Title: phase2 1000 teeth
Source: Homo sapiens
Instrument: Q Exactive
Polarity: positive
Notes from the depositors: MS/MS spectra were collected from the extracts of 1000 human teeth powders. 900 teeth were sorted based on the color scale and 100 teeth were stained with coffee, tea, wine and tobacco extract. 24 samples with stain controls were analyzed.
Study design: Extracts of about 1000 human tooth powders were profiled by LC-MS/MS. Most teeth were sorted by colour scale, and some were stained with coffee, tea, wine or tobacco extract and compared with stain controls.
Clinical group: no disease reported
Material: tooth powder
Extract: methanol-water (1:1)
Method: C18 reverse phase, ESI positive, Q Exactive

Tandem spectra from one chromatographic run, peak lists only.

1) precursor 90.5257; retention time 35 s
|| MZ || RA ||
|| 79.0179 || 999 ||
|| 88.0230 || 436 ||

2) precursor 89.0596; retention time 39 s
|| MZ || RA ||
|| 87.0039 || 999 ||
|| 89.0596 || 407 ||

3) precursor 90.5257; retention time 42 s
|| MZ || RA ||
|| 79.0179 || 999 ||
|| 88.0230 || 538 ||

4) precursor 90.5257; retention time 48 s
|| MZ || RA ||
|| 79.0179 || 999 ||
|| 88.0230 || 546 ||

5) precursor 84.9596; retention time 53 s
|| MZ || RA ||
|| 84.9597 || 999 ||
|| 85.0760 || 143 ||
|| 85.0397 || 141 ||
|| 85.0473 || 129 ||
|| 85.0284 || 124 ||
|| 85.0838 || 40 ||
|| 85.0647 || 34 ||

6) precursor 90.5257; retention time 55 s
|| MZ || RA ||
|| 79.0180 || 999 ||
|| 88.0231 || 675 ||

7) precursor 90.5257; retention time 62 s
|| MZ || RA ||
|| 79.0179 || 999 ||
|| 88.0231 || 558 ||

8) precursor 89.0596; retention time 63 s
|| MZ || RA ||
|| 87.0039 || 999 ||
|| 89.0597 || 971 ||

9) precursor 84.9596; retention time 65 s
|| MZ || RA ||
|| 84.9597 || 999 ||
|| 85.0474 || 153 ||
|| 85.0396 || 150 ||
|| 85.0760 || 129 ||
|| 85.0284 || 124 ||
|| 85.0648 || 31 ||
|| 85.0841 || 25 ||

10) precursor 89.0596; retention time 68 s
|| MZ || RA ||
|| 89.0597 || 999 ||
|| 87.0040 || 983 ||

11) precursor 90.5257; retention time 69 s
|| MZ || RA ||
|| 79.0180 || 999 ||
|| 88.0231 || 582 ||

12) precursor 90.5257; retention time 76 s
|| MZ || RA ||
|| 79.0179 || 999 ||
|| 88.0230 || 522 ||

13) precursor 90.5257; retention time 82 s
|| MZ || RA ||
|| 79.0179 || 999 ||
|| 88.0231 || 528 ||

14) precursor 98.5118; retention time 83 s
|| MZ || RA ||
|| 87.0040 || 999 ||
|| 90.9476 || 162 ||
|| 96.0092 || 148 ||
|| 77.9988 || 64 ||

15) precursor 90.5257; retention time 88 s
|| MZ || RA ||
|| 79.0179 || 999 ||
|| 88.0231 || 557 ||

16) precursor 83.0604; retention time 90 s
|| MZ || RA ||
|| 83.0603 || 999 ||
|| 80.0345 || 172 ||

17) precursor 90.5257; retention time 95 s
|| MZ || RA ||
|| 79.0179 || 999 ||
|| 88.0231 || 537 ||
|| 76.5153 || 294 ||

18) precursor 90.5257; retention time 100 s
|| MZ || RA ||
|| 79.0179 || 999 ||
|| 88.0231 || 569 ||

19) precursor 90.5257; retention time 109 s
|| MZ || RA ||
|| 79.0179 || 999 ||
|| 88.0231 || 739 ||
|| 76.5153 || 415 ||

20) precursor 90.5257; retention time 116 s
|| MZ || RA ||
|| 79.0179 || 999 ||
|| 88.0232 || 681 ||

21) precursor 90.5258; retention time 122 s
|| MZ || RA ||
|| 79.0179 || 999 ||
|| 88.0231 || 657 ||

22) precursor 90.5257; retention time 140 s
|| MZ || RA ||
|| 79.0179 || 999 ||
|| 88.0232 || 594 ||

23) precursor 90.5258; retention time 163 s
|| MZ || RA ||
|| 79.0179 || 999 ||
|| 88.0231 || 716 ||
|| 83.0033 || 53 ||

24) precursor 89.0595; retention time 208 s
|| MZ || RA ||
|| 87.0042 || 999 ||

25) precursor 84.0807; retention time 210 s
|| MZ || RA ||
|| 84.0808 || 999 ||
|| 77.9176 || 44 ||

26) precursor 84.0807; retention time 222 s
|| MZ || RA ||
|| 84.0443 || 999 ||
|| 84.0807 || 530 ||
|| 84.0555 || 142 ||

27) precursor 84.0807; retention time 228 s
|| MZ || RA ||
|| 84.0808 || 999 ||
|| 81.1383 || 38 ||

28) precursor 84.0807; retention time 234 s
|| MZ || RA ||
|| 84.0808 || 999 ||
|| 81.0895 || 43 ||

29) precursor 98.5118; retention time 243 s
|| MZ || RA ||
|| 87.0040 || 999 ||
|| 90.9477 || 86 ||
|| 96.0089 || 43 ||

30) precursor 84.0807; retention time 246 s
|| MZ || RA ||
|| 84.0807 || 999 ||
|| 78.7232 || 34 ||

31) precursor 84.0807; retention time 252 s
|| MZ || RA ||
|| 84.0444 || 999 ||
|| 84.0807 || 716 ||
|| 84.0556 || 163 ||
|| 83.1461 || 28 ||

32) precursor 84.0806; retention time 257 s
|| MZ || RA ||
|| 84.0443 || 999 ||
|| 84.0806 || 564 ||
|| 84.0556 || 137 ||

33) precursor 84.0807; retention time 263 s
|| MZ || RA ||
|| 84.0444 || 999 ||
|| 84.0807 || 606 ||
|| 84.0556 || 148 ||

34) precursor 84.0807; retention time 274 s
|| MZ || RA ||
|| 84.0444 || 999 ||
|| 84.0807 || 674 ||
|| 84.0556 || 201 ||

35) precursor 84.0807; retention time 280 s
|| MZ || RA ||
|| 84.0808 || 999 ||
|| 79.7623 || 40 ||

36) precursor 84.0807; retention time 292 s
|| MZ || RA ||
|| 84.0443 || 999 ||
|| 84.0808 || 698 ||
|| 84.0556 || 185 ||

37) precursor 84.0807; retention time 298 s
|| MZ || RA ||
|| 84.0808 || 999 ||
|| 75.6046 || 48 ||

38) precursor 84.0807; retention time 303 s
|| MZ || RA ||
|| 84.0445 || 999 ||
|| 84.0808 || 679 ||
|| 84.0558 || 201 ||

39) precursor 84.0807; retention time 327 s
|| MZ || RA ||
|| 84.0444 || 999 ||
|| 84.0807 || 962 ||
|| 84.0557 || 131 ||

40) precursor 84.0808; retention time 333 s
|| MZ || RA ||
|| 84.0808 || 999 ||
|| 76.5741 || 49 ||

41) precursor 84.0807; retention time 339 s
|| MZ || RA ||
|| 84.0445 || 999 ||
|| 84.0809 || 786 ||
|| 84.0556 || 277 ||

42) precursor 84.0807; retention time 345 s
|| MZ || RA ||
|| 84.0808 || 999 ||
|| 82.0355 || 55 ||

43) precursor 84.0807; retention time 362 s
|| MZ || RA ||
|| 84.0808 || 999 ||
|| 79.0422 || 61 ||

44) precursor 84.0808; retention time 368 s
|| MZ || RA ||
|| 84.0808 || 999 ||
|| 75.3092 || 57 ||

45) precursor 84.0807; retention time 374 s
|| MZ || RA ||
|| 84.0444 || 999 ||
|| 84.0808 || 414 ||

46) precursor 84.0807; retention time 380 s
|| MZ || RA ||
|| 84.0809 || 999 ||
|| 76.3213 || 70 ||

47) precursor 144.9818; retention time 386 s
|| MZ || RA ||
|| 121.9659 || 999 ||
|| 100.1119 || 188 ||
|| 103.9552 || 101 ||
|| 144.9818 || 65 ||

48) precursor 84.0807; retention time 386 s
|| MZ || RA ||
|| 84.0444 || 999 ||
|| 84.0807 || 500 ||
|| 84.0555 || 180 ||

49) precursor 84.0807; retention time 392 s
|| MZ || RA ||
|| 84.0444 || 999 ||
|| 84.0808 || 516 ||
|| 84.0556 || 217 ||

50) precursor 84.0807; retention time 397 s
|| MZ || RA ||
|| 84.0444 || 999 ||
|| 84.0807 || 622 ||
|| 84.0557 || 257 ||
|| 84.0634 || 134 ||

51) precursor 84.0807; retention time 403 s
|| MZ || RA ||
|| 84.0807 || 999 ||
|| 75.0170 || 58 ||

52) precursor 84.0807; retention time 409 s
|| MZ || RA ||
|| 84.0808 || 999 ||
|| 77.9240 || 54 ||

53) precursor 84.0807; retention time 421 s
|| MZ || RA ||
|| 84.0808 || 999 ||
|| 84.0443 || 541 ||
|| 84.0557 || 459 ||
|| 84.0636 || 279 ||

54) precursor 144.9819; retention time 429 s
|| MZ || RA ||
|| 121.9660 || 999 ||
|| 100.1120 || 218 ||
|| 103.9554 || 104 ||
|| 144.9820 || 69 ||

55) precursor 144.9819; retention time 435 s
|| MZ || RA ||
|| 121.9660 || 999 ||
|| 100.1120 || 215 ||
|| 103.9555 || 104 ||
|| 144.9820 || 67 ||

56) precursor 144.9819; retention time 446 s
|| MZ || RA ||
|| 121.9660 || 999 ||
|| 100.1120 || 221 ||
|| 103.9555 || 108 ||
|| 144.9821 || 67 ||

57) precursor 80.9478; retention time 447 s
|| MZ || RA ||
|| 80.9479 || 999 ||
|| 81.0450 || 512 ||
|| 81.0529 || 149 ||

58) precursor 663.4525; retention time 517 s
|| MZ || RA ||
|| 495.2650 || 999 ||
|| 439.2023 || 707 ||
|| 383.1401 || 530 ||
|| 551.3272 || 376 ||
|| 327.0772 || 292 ||
|| 607.3901 || 236 ||
|| 663.4549 || 71 ||

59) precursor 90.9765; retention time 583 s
|| MZ || RA ||
|| 90.9766 || 999 ||
|| 77.9691 || 36 ||

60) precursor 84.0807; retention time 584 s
|| MZ || RA ||
|| 84.0637 || 999 ||
|| 84.0808 || 780 ||
|| 84.0444 || 478 ||
|| 84.0557 || 440 ||

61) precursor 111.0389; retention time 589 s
|| MZ || RA ||
|| 88.0041 || 999 ||
|| 87.0041 || 699 ||
|| 97.0094 || 548 ||
|| 90.9476 || 76 ||
|| 99.0134 || 59 ||
|| 79.0179 || 56 ||
|| 96.0092 || 52 ||
|| 77.9989 || 52 ||

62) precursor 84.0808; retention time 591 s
|| MZ || RA ||
|| 84.0808 || 999 ||
|| 76.2668 || 48 ||

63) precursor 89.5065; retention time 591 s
|| MZ || RA ||
|| 87.0041 || 999 ||
|| 77.9989 || 49 ||

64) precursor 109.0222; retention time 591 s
|| MZ || RA ||
|| 86.0064 || 999 ||
|| 95.0116 || 108 ||
|| 77.0012 || 77 ||

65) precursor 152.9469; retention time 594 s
|| MZ || RA ||
|| 89.0020 || 999 ||
|| 111.9683 || 817 ||
|| 98.0071 || 724 ||
|| 129.9789 || 401 ||
|| 117.9594 || 298 ||
|| 88.0042 || 297 ||
|| 100.0144 || 275 ||
|| 88.9524 || 217 ||
|| 135.9698 || 197 ||
|| 97.0096 || 165 ||
|| 130.0167 || 152 ||
|| 101.0113 || 137 ||
|| 140.9751 || 112 ||
|| 115.9639 || 108 ||

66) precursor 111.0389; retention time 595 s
|| MZ || RA ||
|| 88.0042 || 999 ||
|| 97.0095 || 644 ||
|| 87.0040 || 565 ||
|| 79.0180 || 179 ||
|| 88.0231 || 171 ||
|| 96.0092 || 66 ||
|| 90.9476 || 47 ||
|| 99.0131 || 45 ||
|| 77.9987 || 40 ||
